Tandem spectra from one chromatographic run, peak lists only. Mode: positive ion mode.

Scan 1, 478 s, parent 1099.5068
ms2 <- data.frame(productMz = c(181.236, 569.231, 570.238, 571.220, 572.243, 623.637, 745.787, 809.638, 810.584, 833.850, 836.697, 892.625, 893.588, 931.243, 938.673, 944.151, 972.608, 989.094, 1016.071, 1050.578),
  I = c(85, 1000, 208, 242, 204, 28, 166, 109, 104, 232, 95, 213, 213, 204, 194, 232, 95, 147, 152, 128))

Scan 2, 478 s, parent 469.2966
ms2 <- data.frame(productMz = c(149.056, 149.095, 149.127, 158.976, 193.122, 217.156, 265.972, 294.911, 306.197, 318.855, 335.186, 337.203, 339.231, 352.878, 353.267, 363.135, 371.235, 393.153, 394.872, 413.269, 428.852, 437.784, 440.833, 447.191, 448.855, 450.302, 453.344, 467.238),
  I = c(293, 373, 460, 333, 293, 320, 320, 233, 413, 313, 307, 1000, 327, 280, 313, 247, 247, 280, 453, 367, 267, 367, 273, 267, 393, 233, 260, 260))

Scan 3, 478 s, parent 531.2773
ms2 <- data.frame(productMz = c(108.083, 109.103, 119.088, 133.065, 150.962, 262.915, 263.127, 319.232, 328.887, 330.929, 336.879, 343.206, 346.877, 348.993, 357.864, 403.804, 408.885, 418.827, 439.965, 440.808, 457.992, 466.833, 470.763, 470.819, 506.805, 508.371, 528.801, 529.433),
  I = c(508, 413, 1000, 373, 389, 421, 413, 310, 484, 278, 310, 325, 460, 262, 357, 310, 421, 325, 278, 373, 341, 397, 262, 532, 294, 397, 437, 405))

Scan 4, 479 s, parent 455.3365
ms2 <- data.frame(productMz = c(112.123, 166.170, 186.120, 219.146, 261.254, 272.115, 292.960, 295.194, 300.874, 306.019, 313.212, 316.950, 320.898, 323.152, 332.201, 339.224, 341.861, 344.058, 371.151, 374.887, 378.855, 383.857, 385.281, 389.849, 401.356, 406.861, 421.192, 455.338),
  I = c(72, 88, 130, 83, 77, 109, 76, 90, 91, 116, 116, 91, 102, 72, 72, 83, 88, 86, 93, 77, 74, 107, 114, 90, 88, 109, 79, 1000))

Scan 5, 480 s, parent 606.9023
ms2 <- data.frame(productMz = c(158.966, 159.082, 165.092, 221.136, 263.123, 272.112, 276.159, 299.275, 420.184, 449.332, 455.049, 456.847, 480.791, 497.774, 498.734, 521.377, 530.276, 531.271, 532.845, 545.800, 550.777, 552.787, 557.223, 557.834, 566.147, 581.891, 603.451, 606.900),
  I = c(402, 383, 430, 514, 533, 411, 598, 439, 449, 477, 542, 449, 514, 430, 458, 411, 458, 449, 626, 439, 449, 430, 589, 551, 420, 486, 617, 1000))

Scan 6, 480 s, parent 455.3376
ms2 <- data.frame(productMz = c(104.995, 114.056, 184.081, 200.118, 225.042, 241.119, 267.051, 276.880, 292.895, 321.216, 329.252, 331.217, 334.880, 338.214, 339.215, 341.317, 384.855, 386.188, 386.274, 388.876, 398.912, 399.210, 408.863, 414.840, 415.242, 447.250, 453.293, 455.340),
  I = c(169, 187, 229, 157, 169, 93, 157, 145, 133, 90, 114, 120, 133, 160, 154, 117, 111, 126, 157, 135, 93, 123, 142, 135, 123, 99, 123, 1000))

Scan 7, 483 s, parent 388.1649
ms2 <- data.frame(productMz = c(115.048, 121.059, 147.117, 148.123, 161.135, 162.134, 184.073, 186.936, 189.039, 189.160, 214.918, 242.924, 244.922, 287.150, 299.185, 300.912, 322.869, 327.892, 328.970, 336.123, 338.133, 345.220, 352.878, 353.858, 356.145, 360.814, 365.140, 377.036),
  I = c(149, 214, 1000, 189, 306, 178, 157, 210, 224, 171, 178, 217, 199, 231, 164, 231, 174, 146, 210, 164, 292, 217, 139, 196, 203, 256, 203, 139))

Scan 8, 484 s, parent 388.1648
ms2 <- data.frame(productMz = c(122.102, 137.057, 139.098, 147.123, 158.926, 173.135, 241.085, 248.116, 250.964, 251.131, 253.021, 272.927, 274.890, 276.943, 290.896, 292.912, 299.144, 300.885, 306.859, 321.161, 322.837, 330.339, 331.217, 334.410, 336.047, 341.207, 345.207, 385.660),
  I = c(523, 477, 500, 918, 488, 628, 512, 640, 488, 477, 616, 698, 640, 709, 512, 698, 604, 477, 570, 500, 453, 477, 721, 709, 523, 477, 1000, 488))

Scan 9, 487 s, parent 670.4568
ms2 <- data.frame(productMz = c(144.078, 158.969, 226.951, 251.160, 330.079, 351.175, 369.186, 419.246, 442.883, 469.249, 481.249, 493.304, 528.801, 539.726, 553.377, 555.369, 558.835, 577.153, 579.344, 580.806, 591.585, 595.736, 609.096, 613.264, 613.317, 659.311, 668.294, 670.452),
  I = c(212, 284, 225, 261, 239, 230, 225, 212, 266, 230, 243, 203, 189, 221, 194, 203, 257, 230, 198, 279, 279, 221, 261, 342, 270, 284, 194, 1000))

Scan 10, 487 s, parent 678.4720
ms2 <- data.frame(productMz = c(124.999, 134.088, 135.000, 184.074, 185.075, 188.107, 213.118, 215.160, 226.952, 237.121, 282.278, 304.896, 323.256, 343.862, 383.210, 394.204, 401.895, 428.861, 437.231, 439.184, 454.858, 468.779, 481.302, 550.254, 551.310, 582.250, 637.310, 678.465),
  I = c(119, 167, 127, 1000, 190, 176, 193, 164, 156, 150, 181, 127, 125, 178, 145, 119, 139, 130, 139, 130, 130, 130, 213, 178, 153, 133, 145, 283))

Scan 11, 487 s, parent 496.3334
ms2 <- data.frame(productMz = c(135.005, 156.141, 158.958, 166.090, 193.083, 203.179, 226.956, 243.088, 249.173, 256.987, 329.248, 337.171, 370.369, 381.890, 398.213, 399.843, 400.898, 402.853, 415.258, 431.287, 432.838, 434.850, 446.816, 478.820, 479.265, 486.744, 494.299, 496.333),
  I = c(202, 238, 217, 242, 188, 188, 422, 166, 170, 249, 162, 181, 173, 188, 166, 184, 209, 162, 181, 202, 191, 188, 289, 213, 170, 199, 195, 1000))

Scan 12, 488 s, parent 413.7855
ms2 <- data.frame(productMz = c(137.131, 140.964, 162.945, 163.017, 185.079, 230.934, 246.045, 295.195, 309.119, 317.201, 319.195, 323.231, 324.886, 330.122, 331.208, 337.207, 338.215, 338.876, 339.184, 339.218, 341.250, 345.211, 346.221, 355.387, 357.243, 369.213, 371.223, 372.137),
  I = c(347, 612, 374, 367, 456, 354, 435, 449, 381, 408, 585, 456, 361, 340, 374, 939, 497, 381, 340, 646, 367, 1000, 388, 428, 435, 395, 354, 463))

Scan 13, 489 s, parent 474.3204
ms2 <- data.frame(productMz = c(200.954, 271.122, 273.950, 282.907, 292.905, 293.897, 301.212, 312.068, 317.003, 329.302, 338.071, 347.411, 360.889, 363.173, 385.293, 387.170, 389.869, 400.838, 405.229, 408.348, 412.853, 413.257, 413.285, 427.810, 469.201, 471.378, 472.366, 474.315),
  I = c(238, 321, 202, 285, 254, 197, 249, 363, 352, 238, 270, 342, 290, 290, 233, 197, 207, 223, 202, 202, 202, 238, 264, 389, 233, 368, 477, 1000))

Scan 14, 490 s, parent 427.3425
ms2 <- data.frame(productMz = c(123.047, 136.091, 140.046, 159.062, 163.012, 169.048, 197.013, 215.917, 220.935, 232.938, 248.922, 279.862, 297.206, 302.219, 306.904, 315.209, 321.216, 327.881, 339.213, 341.232, 357.231, 361.207, 368.151, 408.272, 417.321, 419.173, 422.328, 427.341),
  I = c(451, 253, 352, 321, 364, 370, 290, 358, 278, 321, 302, 383, 302, 333, 284, 265, 629, 376, 296, 247, 574, 333, 247, 346, 414, 309, 259, 1000))

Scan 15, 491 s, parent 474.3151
ms2 <- data.frame(productMz = c(129.995, 195.138, 200.922, 200.958, 202.963, 218.939, 219.933, 242.970, 271.981, 272.947, 285.231, 296.199, 312.241, 313.212, 314.884, 319.195, 320.223, 331.215, 360.897, 369.198, 378.975, 379.165, 391.143, 400.854, 426.309, 432.181, 472.370, 474.314),
  I = c(509, 465, 465, 526, 474, 518, 649, 456, 491, 482, 456, 474, 605, 386, 588, 456, 404, 763, 474, 395, 395, 588, 404, 491, 579, 623, 395, 1000))

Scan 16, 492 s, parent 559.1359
ms2 <- data.frame(productMz = c(133.081, 173.083, 251.125, 275.190, 281.179, 301.213, 301.265, 302.129, 302.215, 303.220, 310.899, 314.870, 322.901, 327.225, 337.214, 349.904, 358.063, 432.816, 446.842, 454.209, 459.147, 471.446, 475.139, 513.117, 518.862, 521.445, 557.412, 559.134),
  I = c(81, 93, 71, 75, 93, 1000, 73, 89, 209, 84, 111, 81, 70, 89, 98, 78, 76, 118, 91, 70, 108, 81, 81, 79, 86, 70, 89, 334))

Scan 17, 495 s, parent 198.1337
ms2 <- data.frame(productMz = c(115.097, 122.943, 124.118, 130.975, 131.001, 138.953, 140.961, 153.016, 156.964, 157.963, 158.968, 158.972, 161.951, 170.960, 174.974, 176.977, 177.828, 188.908, 192.986),
  I = c(328, 377, 229, 598, 844, 312, 369, 434, 1000, 459, 426, 606, 328, 418, 959, 385, 49, 320, 303))

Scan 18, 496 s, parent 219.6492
ms2 <- data.frame(productMz = c(95.025, 98.977, 100.998, 110.101, 112.992, 113.996, 131.001, 132.007, 133.033, 134.998, 144.944, 149.013, 150.015, 161.094, 167.023),
  I = c(76, 157, 105, 167, 427, 154, 1000, 270, 113, 147, 217, 628, 144, 165, 183))

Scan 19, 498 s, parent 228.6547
ms2 <- data.frame(productMz = c(109.098, 111.005, 112.991, 131.002, 132.950, 149.011, 151.018, 152.991, 155.920, 162.052, 166.024, 167.020, 197.100, 200.138),
  I = c(637, 232, 405, 1000, 292, 322, 280, 65, 149, 369, 256, 298, 214, 107))

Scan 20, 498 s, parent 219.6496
ms2 <- data.frame(productMz = c(95.081, 98.975, 100.994, 112.993, 113.994, 114.066, 115.023, 116.986, 117.027, 119.005, 123.115, 131.001, 132.029, 132.863, 134.993, 135.028, 137.015, 149.013, 150.095, 151.075, 156.051, 156.905, 159.039, 167.012, 174.129, 204.130),
  I = c(129, 114, 135, 427, 125, 34, 243, 108, 154, 47, 80, 1000, 123, 59, 87, 108, 66, 323, 82, 93, 104, 80, 127, 104, 137, 131))

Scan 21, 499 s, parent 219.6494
ms2 <- data.frame(productMz = c(82.992, 98.978, 100.992, 109.103, 112.990, 114.986, 121.101, 122.086, 123.113, 131.003, 134.945, 136.096, 137.129, 140.916, 149.013, 153.038, 158.047, 158.966, 163.144, 167.019, 168.030, 168.994, 180.952, 195.068, 199.097, 203.159),
  I = c(230, 51, 226, 264, 447, 221, 226, 179, 106, 1000, 123, 157, 238, 251, 983, 243, 157, 136, 64, 234, 200, 204, 277, 187, 89, 98))

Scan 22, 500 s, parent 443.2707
ms2 <- data.frame(productMz = c(97.971, 98.970, 104.108, 119.010, 136.938, 168.027, 179.040, 220.943, 226.954, 271.833, 286.880, 303.220, 309.168, 317.230, 323.225, 324.232, 337.168, 337.209, 341.243, 342.235, 343.246, 354.869, 359.250, 360.251, 362.874, 363.256, 377.249, 395.837),
  I = c(229, 257, 221, 265, 285, 205, 193, 233, 181, 185, 217, 253, 193, 209, 659, 245, 185, 365, 502, 237, 205, 229, 1000, 193, 229, 185, 317, 301))

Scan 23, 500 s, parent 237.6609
ms2 <- data.frame(productMz = c(98.976, 109.105, 112.992, 125.095, 131.004, 148.976, 149.014, 167.018, 168.107, 186.936, 204.927, 231.083),
  I = c(324, 373, 655, 92, 704, 338, 1000, 225, 63, 331, 359, 416))

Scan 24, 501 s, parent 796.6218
ms2 <- data.frame(productMz = c(124.999, 157.125, 184.075, 185.083, 188.107, 201.113, 216.151, 283.154, 284.136, 398.888, 435.447, 436.315, 437.197, 439.194, 476.841, 520.523, 575.733, 607.559, 610.841, 613.549, 621.214, 655.575, 659.352, 707.565, 735.543, 737.534, 794.595, 796.622),
  I = c(128, 122, 1000, 193, 185, 144, 133, 177, 144, 122, 152, 144, 283, 133, 133, 122, 136, 122, 122, 168, 174, 133, 133, 141, 177, 133, 193, 174))

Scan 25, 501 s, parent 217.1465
ms2 <- data.frame(productMz = c(95.083, 98.975, 100.994, 112.990, 113.994, 128.989, 131.002, 132.929, 147.099, 149.012, 160.097, 174.999, 175.118),
  I = c(180, 163, 146, 281, 180, 227, 1000, 122, 251, 464, 156, 169, 163))

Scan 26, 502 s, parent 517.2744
ms2 <- data.frame(productMz = c(90.979, 112.033, 123.120, 138.070, 145.972, 156.988, 158.964, 203.170, 208.142, 209.076, 245.159, 255.137, 299.034, 341.232, 359.247, 360.266, 363.180, 381.302, 382.306, 389.472, 392.333, 423.241, 424.835, 428.218, 461.253, 478.820, 501.382, 515.377),
  I = c(212, 190, 190, 170, 206, 96, 479, 164, 238, 183, 206, 122, 180, 206, 148, 103, 154, 1000, 206, 103, 125, 164, 138, 119, 164, 132, 164, 116))

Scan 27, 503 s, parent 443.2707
ms2 <- data.frame(productMz = c(98.972, 125.018, 127.142, 131.000, 137.017, 149.012, 177.010, 191.064, 297.130, 323.229, 323.333, 324.230, 326.257, 335.212, 341.241, 342.242, 343.244, 345.221, 345.231, 346.240, 349.223, 359.250, 360.252, 361.246, 377.257, 382.306, 397.266, 416.277),
  I = c(52, 82, 76, 63, 66, 63, 126, 76, 53, 617, 55, 157, 69, 60, 1000, 149, 77, 71, 56, 66, 71, 941, 94, 78, 107, 53, 53, 55))

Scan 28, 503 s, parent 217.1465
ms2 <- data.frame(productMz = c(98.978, 99.979, 100.992, 109.098, 112.992, 123.119, 131.003, 132.008, 149.013, 200.000),
  I = c(442, 354, 210, 315, 177, 271, 1000, 215, 779, 193))

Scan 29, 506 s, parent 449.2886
ms2 <- data.frame(productMz = c(90.974, 131.007, 137.020, 174.936, 179.130, 227.058, 236.115, 243.073, 264.271, 292.238, 305.209, 315.237, 324.896, 329.242, 337.226, 341.247, 345.222, 350.247, 359.258, 363.242, 374.999, 381.301, 382.310, 383.315, 385.801, 393.212, 403.268, 405.241),
  I = c(508, 410, 524, 500, 303, 328, 492, 467, 344, 344, 287, 402, 451, 402, 303, 303, 361, 606, 303, 762, 271, 1000, 787, 344, 312, 344, 271, 434))

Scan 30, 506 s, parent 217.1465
ms2 <- data.frame(productMz = c(98.975, 109.103, 112.988, 131.003, 131.025, 135.000, 149.016, 151.018, 152.096, 167.077, 203.914),
  I = c(506, 421, 355, 1000, 79, 303, 803, 408, 349, 184, 257))

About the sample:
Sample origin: Homo sapiens
Acquired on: maXis
Preparation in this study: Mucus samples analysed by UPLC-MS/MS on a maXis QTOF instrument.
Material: sinus mucus
Title: CF sinusitis samples
